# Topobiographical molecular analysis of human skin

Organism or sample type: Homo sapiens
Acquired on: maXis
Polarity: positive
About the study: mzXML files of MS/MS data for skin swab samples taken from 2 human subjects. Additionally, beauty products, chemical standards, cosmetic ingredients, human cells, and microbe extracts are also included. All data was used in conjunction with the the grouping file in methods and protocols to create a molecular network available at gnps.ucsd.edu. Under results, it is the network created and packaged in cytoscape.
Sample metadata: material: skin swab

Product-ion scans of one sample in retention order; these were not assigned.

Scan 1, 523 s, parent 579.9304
strong (>30%): 579.9247 577.4476 577.9498
medium (5-30%): 569.4363 568.9337 173.1534 571.4111 569.9376 115.1115 231.1961 571.9140 269.7184 243.1751
weak (<5%): 233.1739

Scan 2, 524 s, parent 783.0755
strong (>30%): 780.5913 783.0714 781.0958
medium (5-30%): 115.1119 233.1753 117.0906 173.1534 115.0778 175.1328 231.1982 311.2026 174.1577 365.1294 116.1115

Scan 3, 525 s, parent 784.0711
strong (>30%): 781.0952 781.5966 784.0696 780.5945 782.0948
medium (5-30%): 117.0916 115.1130 173.1516 773.0803 772.0719 365.1366 174.1550 407.2961 781.3989

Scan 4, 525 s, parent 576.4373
strong (>30%): 568.9351 569.4417 576.4450 173.1561
medium (5-30%): 231.1886 571.9163 117.0900 569.9431 115.1117 269.7238 570.4330 289.2418 328.2570 573.3891

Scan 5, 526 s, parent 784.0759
strong (>30%): 781.0938 780.5956 781.5910 784.0660
medium (5-30%): 782.0855 173.1536 117.0903 365.1324 115.1116 231.1959 175.1344 157.1226 545.3558 366.1356

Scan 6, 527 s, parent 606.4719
strong (>30%): 606.4665 173.1488
medium (5-30%): 597.9545 598.4529 232.1854 381.3315 116.1174 401.2336 293.2112 349.2527 405.3141 427.8374 456.7811 117.0922

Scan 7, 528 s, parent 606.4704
strong (>30%): 606.4692 597.9562
medium (5-30%): 598.9594 337.1066 173.1507 600.9345 115.1144 598.4519 601.4367 231.1923 301.7257 365.1365 270.7342 603.0956

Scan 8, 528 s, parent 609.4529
strong (>30%): 606.9670 609.4439 606.4664 598.4528
medium (5-30%): 607.4744 173.1545 597.9541 600.9293 301.2219 117.0933 269.7131 233.1709 313.1982 600.4271

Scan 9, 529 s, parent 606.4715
strong (>30%): 606.4689
medium (5-30%): 598.4539 597.9553 173.1532 600.9326 117.0911
weak (<5%): 298.7376 231.1965 233.1758 598.9602 327.7700 604.4042 270.2203 289.2372

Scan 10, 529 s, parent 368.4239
strong (>30%): 368.4232 366.1403
medium (5-30%): 129.9842 184.0358 234.2228 265.1625 365.1327

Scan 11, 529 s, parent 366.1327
strong (>30%): 366.1377
medium (5-30%): 243.1006 280.1244 101.0645 281.2102

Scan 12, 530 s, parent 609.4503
strong (>30%): 606.9698 609.4462 606.4671 607.4721 597.9531
medium (5-30%): 173.1534 598.4532 600.9315 600.4312 115.1116 117.0893 598.9565 601.4350 269.7198

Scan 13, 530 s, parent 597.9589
strong (>30%): 597.9541 173.1544 327.7629 117.0901 231.1930 298.7399
medium (5-30%): 233.1760 214.1554 115.1108 243.1727 116.1131 299.2438 269.7184 270.2217

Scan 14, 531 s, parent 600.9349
strong (>30%): 598.4549 173.1531 597.9520 598.9590 115.1114 231.1921 233.1756 214.1518 600.9326
medium (5-30%): 269.7193 185.1303 175.1333 117.0917 232.1979

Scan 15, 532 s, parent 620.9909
strong (>30%): 620.9829
medium (5-30%): 611.9702 619.4082 617.4331 617.9308 117.0915 354.3015 418.8338 280.2639 518.3607 173.1497 316.8147 146.1094 365.1253

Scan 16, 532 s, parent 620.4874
strong (>30%): 620.4825
medium (5-30%): 617.9352 617.4432 618.4352 611.9770 608.4191 616.9424 262.2470 365.1347 609.3839 608.8900 537.0124 613.9733 600.8123

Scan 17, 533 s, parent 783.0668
strong (>30%): 781.0970 780.5929 783.0708
medium (5-30%): 365.1366 115.1122 429.2878 173.1534 116.1138 117.0915 366.1404
weak (<5%): 115.0743 233.1755 773.0721 780.8804

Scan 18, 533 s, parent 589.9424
strong (>30%): 173.1527 175.1317 115.1116 233.1738
medium (5-30%): 117.0913 291.2177 231.1935 252.9047 289.1978 408.2998 234.1727 351.2771 365.1379 174.1571

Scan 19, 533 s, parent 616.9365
strong (>30%): 616.9286
medium (5-30%): 608.4187 613.4346 611.9720 337.1029 298.7388 612.9296 613.9834 262.2568 579.4129 115.1106 612.4268 141.1122 173.1507

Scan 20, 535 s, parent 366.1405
strong (>30%): 366.1385
medium (5-30%): 243.0990 244.1073 105.0382 209.1881 323.9033

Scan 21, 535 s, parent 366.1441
strong (>30%): 366.1390
medium (5-30%): 265.7193 298.8621 242.0056 251.9473 363.9920 199.8906 243.0968

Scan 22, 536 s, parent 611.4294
strong (>30%): 608.9458 609.4472 611.4236
medium (5-30%): 173.1529 600.4307 600.9324 272.1953 601.4321
weak (<5%): 608.4427 115.1133 608.4897 231.1964 117.0896 607.9752

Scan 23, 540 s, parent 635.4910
strong (>30%): 635.4901
medium (5-30%): 627.4811 626.9777 115.1112 629.9539 627.9669 629.4511 173.1531 175.1313
weak (<5%): 117.0889 628.4762 631.7759 251.1810 330.7300

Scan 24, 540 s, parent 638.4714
strong (>30%): 638.4717 635.4858 635.9886 636.4936
medium (5-30%): 115.1124 173.1532 627.4768 233.1720 327.7646 627.9813 626.9740 635.5592 241.2021 231.1918

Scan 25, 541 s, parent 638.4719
strong (>30%): 635.4899 635.9903 638.4675 636.4900
medium (5-30%): 173.1535 627.4788 626.9773 115.1110 627.9780 629.4520 231.1955 233.1691 629.9561 117.0899

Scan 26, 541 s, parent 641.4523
strong (>30%): 638.4683 637.9659 638.9684 641.4491
medium (5-30%): 639.4694 630.4581 629.9613 639.0348 601.4288 233.1720 629.4487 243.1753 330.2396 371.2366

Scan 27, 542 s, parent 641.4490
strong (>30%): 638.4678 637.9680 638.9690
medium (5-30%): 641.4443 639.4713 629.4432 173.1530 630.4603 214.1526 272.1935
weak (<5%): 115.1133 427.2997 629.9568 637.4246

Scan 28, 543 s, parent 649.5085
strong (>30%): 649.5029 337.1028
medium (5-30%): 646.9649 645.9604 646.4584 647.4528 303.1638 414.8114 477.2921 259.9179 117.0943 307.7470 446.2493 640.9850

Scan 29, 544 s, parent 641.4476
strong (>30%): 637.9677 638.4685 638.9714
medium (5-30%): 641.4464 639.4702 629.9539
weak (<5%): 629.4517 117.0905 115.1103 272.1965 214.1557 243.1763 173.1516 630.9543

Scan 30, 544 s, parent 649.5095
strong (>30%): 649.5050 646.4560
medium (5-30%): 173.1539 646.9576 647.9309 647.4362 337.1050 640.9941 645.9496 641.4928 252.1682 109.1052 117.0954 637.4456

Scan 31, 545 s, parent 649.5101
strong (>30%): 649.5038 337.1038
medium (5-30%): 645.9549 646.9540 640.9885 646.4552 647.4653 173.1508 365.1325 309.2801 637.9482 231.2110 292.2283 157.1166

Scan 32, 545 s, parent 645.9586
strong (>30%): 645.9552
medium (5-30%): 337.0987 642.4739 173.1525 642.4426 637.4537 642.9622 256.1749 400.8874 638.4304 115.1106 365.1401 396.7724 639.4506

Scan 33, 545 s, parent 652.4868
strong (>30%): 650.0079 649.5025 650.5050 337.1042 652.4832
medium (5-30%): 648.9332 649.4323 641.5021 649.9277 627.4921 641.9719 642.4808 174.1575 289.2417

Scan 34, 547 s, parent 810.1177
strong (>30%): 810.1151
medium (5-30%): 173.1533 231.1947 801.1073 640.9489 117.0894 801.5952 807.5672 365.1270 175.1340 808.5815
weak (<5%): 241.1989 115.1083 545.7039

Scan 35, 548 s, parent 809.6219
strong (>30%): 809.6144
medium (5-30%): 173.1574 117.0898 231.1971 337.1078 115.0743 356.8059 265.1689 174.1601 446.7702 251.1969 195.0046 446.3290 456.0081

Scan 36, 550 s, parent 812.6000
strong (>30%): 810.1146 810.6152 809.6153 812.5923
medium (5-30%): 115.1104 231.1945 117.0891 365.1304 233.1732 601.4260 802.1077 300.7797 801.5964
weak (<5%): 427.3085

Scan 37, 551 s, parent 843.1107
strong (>30%): 840.1274 843.1019 840.6304 839.6342 841.1251
medium (5-30%): 563.3735 117.0916 621.4119 737.4960 831.5985 215.1421 506.3455 839.1246 680.4695

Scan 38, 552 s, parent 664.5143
strong (>30%): 664.5121
medium (5-30%): 655.9927 656.5095 337.1086 658.4767 173.1555 365.1350 231.1947 662.4778 298.7374 97.0987
weak (<5%): 322.2026 662.1728 356.7874

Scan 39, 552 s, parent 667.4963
strong (>30%): 665.0139 664.5106 667.4890 665.5135
medium (5-30%): 655.9983 173.1563 117.0917 313.1981 478.3529 115.1102 665.9077 212.1780 269.7213 171.1403

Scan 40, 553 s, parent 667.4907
strong (>30%): 664.5106 665.0117 667.4883 665.5121
medium (5-30%): 173.1533 656.4966 658.4753 655.9937 657.0101 115.1108 231.1979 233.1749 117.0917 175.1347

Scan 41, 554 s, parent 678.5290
strong (>30%): 365.1359 678.5233 366.1391 337.1046
medium (5-30%): 676.5083 173.1471 675.4775 666.4466 312.3278 366.2302 269.7178 576.9510 367.1478 393.1746

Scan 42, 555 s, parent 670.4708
strong (>30%): 667.4897 666.9877 670.4692 667.9910
medium (5-30%): 668.4946 658.9739 658.4687
weak (<5%): 659.4783 115.1105 313.1966 373.2415 173.1541 214.1578 117.0925

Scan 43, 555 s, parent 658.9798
strong (>30%): 656.0010 656.4989 173.1515 289.2402 657.0001 231.1947 233.1761
medium (5-30%): 298.7385 117.0911 175.1302 327.7692 347.2767 115.1122 269.7224

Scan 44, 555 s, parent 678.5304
strong (>30%): 365.1358 678.5263 337.1054 675.4680
medium (5-30%): 674.9717 675.9786 676.4664 338.1063 662.6931 366.1338 309.2051 671.2651 364.1447 581.4253

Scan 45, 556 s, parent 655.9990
strong (>30%): 655.9985 173.1526
medium (5-30%): 115.1118 269.7173 327.7589 356.7793 233.1755 231.1958 298.7405 270.2232 289.2363 117.0905 243.1757 185.1332

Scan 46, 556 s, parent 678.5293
strong (>30%): 678.5273 365.1360 366.1390 337.1034
medium (5-30%): 675.4822 675.9794 676.4772 338.1045 115.1115 173.1614 674.9722 670.0266 116.1153 182.0910

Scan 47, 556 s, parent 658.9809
strong (>30%): 655.9999 656.4981 173.1526 231.1941 656.9975
medium (5-30%): 115.1119 658.9774 117.0914 269.7170 298.7386 233.1776 327.7561 243.1773 291.2172

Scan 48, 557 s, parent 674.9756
strong (>30%): 674.9837 337.1023 365.1364 671.4702
medium (5-30%): 173.1500 666.4598 174.1549 670.9767 672.9910 357.2231 672.9343 224.1702 487.3085 672.0372

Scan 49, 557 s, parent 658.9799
strong (>30%): 655.9965 656.4965 173.1520 231.1959 115.1134 656.9978 233.1767 117.0902
medium (5-30%): 269.7183 301.2138 299.2424 272.1957 298.7406 214.1526

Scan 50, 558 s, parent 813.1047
strong (>30%): 810.1155 809.6149 813.0964 810.6165
medium (5-30%): 173.1529 811.1164 115.1110 233.1770 231.1954 117.0897 487.3246 175.1359 387.2736 174.1552

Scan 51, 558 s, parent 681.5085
strong (>30%): 678.5245 365.1361 679.0274 337.1005 679.5279 681.5081
medium (5-30%): 366.1384 678.4514 338.1080 677.9494 115.1116 312.3233 175.1296 173.1532

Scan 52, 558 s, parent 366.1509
strong (>30%): 243.0987 151.0959 179.0877 329.2566 363.0293 319.2860 334.0758 293.2111 181.9486 197.9754 281.9105 244.1028

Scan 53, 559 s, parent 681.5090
strong (>30%): 365.1327 678.5220 679.0273 681.5082 337.1049 679.5283 677.9506 366.1388
medium (5-30%): 173.1518 662.6810 678.9482 338.1118 293.2281 564.4825

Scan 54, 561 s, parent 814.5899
strong (>30%): 812.0948 812.5910
medium (5-30%): 811.1196 173.1507 810.6185 115.1106 233.1763 117.0917 231.1940 811.6080 802.1058 289.2359 793.5574 812.2610

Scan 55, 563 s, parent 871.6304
strong (>30%): 869.1447 871.6199 869.6443 868.6480
medium (5-30%): 679.4542 291.2094 389.2469 447.3001 677.4437 117.0888 233.1779 505.3488 737.5004 795.5421

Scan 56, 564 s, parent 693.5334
strong (>30%): 693.5295
medium (5-30%): 685.5168 107.9661 117.0878 233.1753 173.1534
weak (<5%): 298.7437 133.9099 496.7151 688.5272 159.1367 351.1765 359.0593 385.8018

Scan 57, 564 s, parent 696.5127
strong (>30%): 693.5309 694.0284 694.5333 696.5104
medium (5-30%): 117.0926 685.5131 173.1535 231.1969 686.0299 175.1325 232.1855 531.4064 307.1440 420.8629

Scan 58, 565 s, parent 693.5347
strong (>30%): 693.5320
medium (5-30%): 685.0196 173.1546 117.0918 686.0282 115.1120
weak (<5%): 231.1975 687.5029 174.1587 473.1246 685.5167 365.1408 233.1728 430.2883

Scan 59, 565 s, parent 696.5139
strong (>30%): 694.0308 693.5308 696.5086 694.5353
medium (5-30%): 173.1518 685.0175 233.1707 115.1107 175.1320 117.0936 231.1904 685.5191
weak (<5%): 157.1167 687.4933

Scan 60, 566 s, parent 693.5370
strong (>30%): 693.5318
medium (5-30%): 173.1539 685.0191 115.1118
weak (<5%): 685.5236 231.1967 117.0913 686.0197 687.4945 686.5198 233.1749 232.1995 687.9960 214.1521

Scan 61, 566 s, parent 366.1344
strong (>30%): 366.1385
medium (5-30%): 243.0978 141.1182 252.8783 322.0207 107.9682 212.2475 295.9106 364.2696 249.1437

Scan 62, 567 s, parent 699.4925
strong (>30%): 696.5101 696.0087 697.0121
medium (5-30%): 699.4926 697.5148 173.1545 695.5388 117.0905
weak (<5%): 243.1741 233.1711 115.1113 487.3181 369.2616 371.2494

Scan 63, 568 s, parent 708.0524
strong (>30%): 365.1357 708.0453 366.1401
medium (5-30%): 706.4777 117.0934 703.9937 705.4832 704.5005 435.0811 380.7533 664.9842 706.0144 107.9682 144.0858

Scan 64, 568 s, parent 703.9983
strong (>30%): 365.1341 704.0007
medium (5-30%): 702.0261 701.7596 696.2487 701.2572 366.1356 651.7006 138.0948 166.1276 700.9927 532.8580 641.4380 685.3847

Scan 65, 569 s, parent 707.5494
strong (>30%): 707.5432 365.1360 704.4972
medium (5-30%): 366.1422 704.9987 706.0059 117.0905 704.0002 115.1115 705.4909 173.1541 175.1354 699.0322 231.1989

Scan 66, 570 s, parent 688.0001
strong (>30%): 685.5163 685.0166 173.1533 686.0201 687.9951
medium (5-30%): 327.7601 175.1351 231.1952 233.1735 115.1116 269.7203 272.1967 357.2874 429.2783

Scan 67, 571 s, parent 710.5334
strong (>30%): 708.0492 707.5499 365.1336 707.9738 710.5304 366.1412
medium (5-30%): 706.9685 708.5476 707.4714 173.1546 115.1112 233.1779 277.6968 349.2524

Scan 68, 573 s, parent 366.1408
strong (>30%): 366.1414
medium (5-30%): 183.0983 284.8190 244.0948 297.2320 195.1351 243.1013

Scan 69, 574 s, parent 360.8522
strong (>30%): 163.0743
medium (5-30%): 105.0332 277.9225 192.9471 106.0377 343.1543 107.9686 164.0798 190.9052 149.0634 175.0429 150.0286 359.2627 326.1975

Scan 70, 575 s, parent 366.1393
strong (>30%): 366.1401
medium (5-30%): 243.0985 151.0939 129.9873 244.0972 137.0549

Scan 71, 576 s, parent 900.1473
strong (>30%): 897.6736 897.1784 896.6822 900.1479 898.1743 117.0908
medium (5-30%): 175.1322 173.1509 407.3009 231.1955 157.1264 389.2444 447.2911 563.3755

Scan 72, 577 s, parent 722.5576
strong (>30%): 722.5501
medium (5-30%): 301.2141 175.1337 714.0353 720.5040 719.8310 166.1237 337.1058 612.4707 617.9741 636.6622 714.5507 350.9374 547.2653

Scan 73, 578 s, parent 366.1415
strong (>30%): 243.1009 255.1985 252.8770 244.0970

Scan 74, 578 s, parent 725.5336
strong (>30%): 722.5484 723.0513 725.5273 723.5562
medium (5-30%): 173.1538 723.4870 117.0917 714.5543 174.1572 231.1912 714.0358 722.3209 331.2144 717.5123

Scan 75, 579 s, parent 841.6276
strong (>30%): 838.6360 839.1351 839.6411 173.1526
medium (5-30%): 337.0993 117.0907 175.1284 387.2745 838.4740 289.2389 115.1103 233.1760 146.1212 338.1066

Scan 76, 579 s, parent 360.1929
strong (>30%): 163.0741 105.0322
medium (5-30%): 164.0769 230.0119 106.0336 107.9645 211.1102 192.9396

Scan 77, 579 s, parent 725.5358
strong (>30%): 722.5511 723.0526 725.5303 723.5516
medium (5-30%): 173.1521 117.0908 714.0447 115.1108
weak (<5%): 231.1945 233.1705 714.5313 243.1723 298.7404 269.7172

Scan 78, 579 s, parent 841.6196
strong (>30%): 839.1353 841.6211 838.6334 839.6356
medium (5-30%): 173.1520 115.1106 231.1944 839.7208 830.6227 233.1714 185.1294
weak (<5%): 107.9659 206.8708 243.1697

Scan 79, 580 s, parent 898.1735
strong (>30%): 898.1685 233.1740 117.0893
medium (5-30%): 115.1109 231.1924 137.1065 175.1309 115.0741 622.4230 173.1540 331.2125 795.5635 445.3083 447.2915

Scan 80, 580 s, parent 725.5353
strong (>30%): 723.0538 722.5516 725.5311 723.5561
medium (5-30%): 173.1529 115.1118 714.5417 231.1953 117.0910
weak (<5%): 175.1335 714.0371 722.0538 289.2375 174.1564

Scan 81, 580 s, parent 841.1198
strong (>30%): 839.1392 838.6359 841.1075
medium (5-30%): 115.1095 173.1535 117.0916 175.1326 233.1720 231.1969 308.2461 670.5177 831.1212 830.1147 498.3959

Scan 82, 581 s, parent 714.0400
strong (>30%): 714.0434 173.1537 231.1934 269.7181 711.8810
medium (5-30%): 233.1703 711.2157 117.0924 298.7411 232.1942 214.1577 115.1132 415.3210 601.4241

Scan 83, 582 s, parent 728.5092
strong (>30%): 725.5324 725.0296 726.0334
medium (5-30%): 726.5319 728.5110 173.1527 724.5529 337.1021 117.0897
weak (<5%): 214.1544 717.5186 115.1116 311.2189 243.1743

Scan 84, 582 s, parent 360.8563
strong (>30%): 163.0753
medium (5-30%): 107.9649 105.0330 164.0778 192.9426 343.1532 191.9215 226.9537 275.8880 321.1115
weak (<5%): 277.9180 341.3286 156.0072 177.0557

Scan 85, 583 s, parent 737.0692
strong (>30%): 737.0642 733.5107 735.4985 734.0129
medium (5-30%): 367.2458 733.0225 734.9962 277.9218 300.7896 468.9794 728.5457 729.0455 249.1524 343.3103

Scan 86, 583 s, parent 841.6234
strong (>30%): 841.6157 839.1368 838.6340 839.6354
medium (5-30%): 173.1522 117.0907 115.1111 231.1935 233.1811 838.7850 349.2595 371.2391 839.3204
weak (<5%): 429.2839

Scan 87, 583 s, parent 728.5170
strong (>30%): 725.5294 726.0334 725.0267
medium (5-30%): 728.5106 726.5306 115.1116 173.1515
weak (<5%): 717.0190 185.1328 243.1746 724.5414 717.5322 272.2001 174.1565

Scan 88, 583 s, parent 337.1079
strong (>30%): 337.1029
medium (5-30%): 167.9145 214.9638
weak (<5%): 108.0754 165.9238 151.0968 335.1771

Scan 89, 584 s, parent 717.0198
strong (>30%): 714.0352 714.5394 173.1525 115.1115 231.1928 269.7159 715.0450 117.0904
medium (5-30%): 717.0123 289.2362 233.1754 250.2048 298.7421 357.2919

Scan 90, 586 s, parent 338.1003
strong (>30%): 165.8753 151.0946 200.8616 152.1007 184.8835 215.0282 129.9852

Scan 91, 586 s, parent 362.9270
strong (>30%): 163.0758 243.0977 107.9688 151.0995 226.9580 164.0828
